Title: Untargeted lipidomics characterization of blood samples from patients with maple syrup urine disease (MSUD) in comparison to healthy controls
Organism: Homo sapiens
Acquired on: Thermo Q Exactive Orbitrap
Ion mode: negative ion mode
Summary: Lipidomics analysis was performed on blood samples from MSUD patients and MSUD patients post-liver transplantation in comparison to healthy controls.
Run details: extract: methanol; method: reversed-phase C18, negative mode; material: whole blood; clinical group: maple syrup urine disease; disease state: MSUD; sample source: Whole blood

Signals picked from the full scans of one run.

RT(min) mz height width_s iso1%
2.27 607.474 1.7e5 2 50
2.27 403.158 6.8e4 2 -
2.27 576.331 6.7e4 3 37
2.27 633.529 6.3e4 3 63
2.27 371.220 5.9e4 2 -
2.27 629.455 5.3e4 2 -
2.27 609.438 4.7e4 3 57
2.27 170.314 3.9e4 2 -
2.27 622.371 3.6e4 3 -
2.27 506.247 3.5e4 5 -
2.27 445.244 3.2e4 3 -
2.27 388.210 2.8e4 2 -
2.27 796.499 2.8e4 2 -
2.27 419.317 2.6e4 6 -
2.27 696.446 2.4e4 4 -
2.27 215.165 1.3e4 46 -
2.27 616.173 1.1e4 5 -
2.27 325.166 7.4e4 6 -
2.27 710.426 6.2e4 2 -
2.27 651.340 6.0e4 6 -
2.27 511.400 3.3e4 4 -
2.27 323.221 2.9e4 3 -
2.28 606.378 1.6e5 4 30
2.28 1121.645 1.1e5 3 58
2.28 217.039 4.1e4 105 -
2.28 605.367 3.0e4 5 -
2.28 535.305 2.9e4 4 -
2.28 136.890 2.7e4 11 -
2.28 494.325 2.7e4 5 -
2.28 299.006 2.5e4 10 -
2.28 427.322 2.4e4 2 -
2.28 873.497 2.0e4 8 -
2.28 914.504 1.9e4 8 -
2.28 287.150 1.8e4 18 -
2.28 243.160 1.7e4 43 -
2.28 203.029 1.7e4 7 -
2.28 214.152 1.6e4 11 -
2.28 243.087 1.6e4 12 -
2.28 285.208 1.6e4 4 -
2.28 150.055 1.5e4 8 -
2.28 1103.594 1.1e4 3 -
2.29 421.245 6.6e4 3 -
2.29 573.452 4.7e4 3 -
2.29 627.411 3.8e4 4 -
2.29 366.221 3.8e4 14 -
2.29 325.238 3.4e4 3 -
2.29 273.135 3.0e4 11 -
2.29 412.343 2.9e4 3 -
2.29 570.175 2.4e4 7 -
2.29 227.015 1.9e4 33 -
2.29 147.029 1.8e4 26 -
2.29 309.153 1.7e4 7 -
2.29 209.118 1.6e4 13 -
2.29 329.160 1.6e4 13 -
2.29 174.933 1.5e4 12 -
2.30 585.438 1.5e5 3 -
2.30 578.347 1.5e5 5 31
2.30 347.220 1.2e5 3 -
2.30 377.210 1.0e5 3 -
2.30 224.027 7.9e4 3 -
2.30 379.158 7.3e4 3 -
2.30 149.008 7.2e4 3 -
2.30 688.383 6.6e4 3 -
2.30 443.239 5.6e4 3 -
2.30 225.025 5.5e4 3 -
2.30 341.306 5.5e4 3 -
2.30 207.554 5.4e4 3 -
2.30 241.056 5.2e4 3 -
2.30 518.287 5.1e4 3 -
2.30 493.353 4.2e4 3 -
2.30 194.905 4.2e4 12 -
2.30 240.059 4.2e4 5 -
2.30 892.518 4.1e4 8 42
2.30 173.117 3.8e4 47 -
2.30 469.029 3.7e4 8 -
2.30 449.327 3.6e4 6 -
2.30 201.113 3.4e4 17 -
2.30 894.402 3.3e4 3 69
2.30 242.176 2.5e4 35 -
2.30 386.273 2.4e4 5 -
2.30 220.996 2.2e4 14 -
2.30 315.181 2.1e4 19 -
2.30 917.523 2.1e4 11 -
2.30 155.070 2.0e4 59 -
2.30 253.145 1.9e4 4 -
2.30 860.493 1.8e4 3 -
2.30 517.390 1.7e4 12 -
2.30 172.141 1.7e4 58 -
2.30 343.212 1.4e4 13 -
2.30 359.172 1.3e4 5 -
2.32 580.339 1.6e5 3 36
2.32 466.294 1.6e5 4 -
2.32 504.310 1.1e5 4 32
2.32 678.399 9.1e4 4 51
2.32 534.320 6.9e4 3 -
2.32 446.335 5.7e4 4 -
2.32 694.431 4.0e4 3 48
2.32 564.367 3.7e4 3 -
2.32 1119.591 3.2e4 5 -
2.32 182.988 2.9e4 63 -
